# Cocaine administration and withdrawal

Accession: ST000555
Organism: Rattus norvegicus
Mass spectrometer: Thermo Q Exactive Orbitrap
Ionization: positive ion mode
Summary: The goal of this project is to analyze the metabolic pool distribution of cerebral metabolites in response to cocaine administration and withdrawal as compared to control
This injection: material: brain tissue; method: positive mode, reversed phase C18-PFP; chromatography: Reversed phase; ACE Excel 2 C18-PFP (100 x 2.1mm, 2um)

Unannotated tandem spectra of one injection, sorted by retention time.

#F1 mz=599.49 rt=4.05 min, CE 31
177.06 : 7; 199.09 : 7; 207.61 : 8; 221.15 : 21; 229.71 : 18; 243.09 : 14; 251.49 : 25; 265.29 : 8;
273.61 : 30; 295.59 : 18; 309.06 : 8; 317.56 : 9; 339.54 : 6; 361.04 : 7; 471.59 : 6; 493.80 : 6;
515.72 : 8; 538.11 : 7; 546.95 : 25; 568.90 : 32; 581.72 : 13; 582.42 : 100

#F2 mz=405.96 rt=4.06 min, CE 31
305.72 : 1; 359.44 : 1; 373.26 : 1; 387.15 : 2; 388.36 : 3; 394.32 : 100; 395.07 : 2; 396.81 : 1

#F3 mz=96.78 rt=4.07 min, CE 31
55.10 : 43; 67.12 : 3; 69.23 : 100; 79.14 : 75

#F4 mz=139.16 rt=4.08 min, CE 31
57.20 : 1; 69.07 : 100; 70.04 : 3; 81.21 : 1; 83.07 : 10; 93.13 : 2; 95.06 : 7; 97.11 : 4;
107.09 : 3; 111.11 : 2; 121.18 : 32; 122.22 : 1; 139.16 : 6

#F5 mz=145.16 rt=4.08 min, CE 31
85.11 : 100; 86.09 : 7; 99.14 : 3; 103.13 : 5; 127.08 : 49

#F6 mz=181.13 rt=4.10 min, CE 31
132.28 : 5; 133.19 : 62; 134.14 : 100; 135.14 : 23; 136.11 : 2; 138.22 : 1; 149.02 : 17; 161.00 : 2;
162.06 : 4; 163.07 : 4; 164.11 : 1

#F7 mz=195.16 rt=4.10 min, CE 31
133.25 : 6; 134.17 : 100; 135.12 : 18

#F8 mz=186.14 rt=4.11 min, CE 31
110.06 : 95; 111.11 : 11; 123.22 : 5; 125.14 : 5; 126.08 : 15; 138.19 : 5; 139.07 : 17; 140.13 : 11;
141.02 : 6; 143.16 : 6; 149.08 : 6; 151.18 : 5; 153.03 : 10; 154.03 : 14; 155.08 : 4; 157.08 : 15;
158.14 : 8; 159.17 : 4; 167.06 : 100; 168.17 : 42; 169.06 : 27; 170.11 : 13

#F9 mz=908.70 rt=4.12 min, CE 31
538.12 : 18; 541.39 : 3; 579.20 : 7; 580.33 : 3; 624.73 : 4; 636.79 : 12; 637.44 : 8; 690.39 : 3;
693.61 : 6; 707.33 : 19; 708.40 : 4; 722.86 : 2; 723.49 : 6; 738.60 : 32; 739.60 : 3; 740.42 : 2;
795.09 : 31; 834.75 : 58; 840.67 : 100; 841.74 : 6; 880.70 : 3; 891.43 : 3

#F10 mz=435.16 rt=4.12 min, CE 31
251.67 : 1; 335.24 : 1; 418.23 : 2; 423.73 : 100; 425.63 : 1

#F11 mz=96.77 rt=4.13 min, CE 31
55.09 : 78; 67.20 : 16; 68.56 : 14; 69.20 : 96; 79.09 : 100; 97.17 : 10

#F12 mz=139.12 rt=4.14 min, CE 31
57.19 : 1; 69.08 : 100; 70.14 : 2; 81.11 : 3; 83.07 : 14; 93.22 : 4; 95.07 : 11; 96.30 : 1;
97.09 : 6; 107.13 : 14; 110.13 : 1; 111.14 : 5; 121.07 : 95; 122.14 : 2; 125.05 : 2; 139.04 : 8
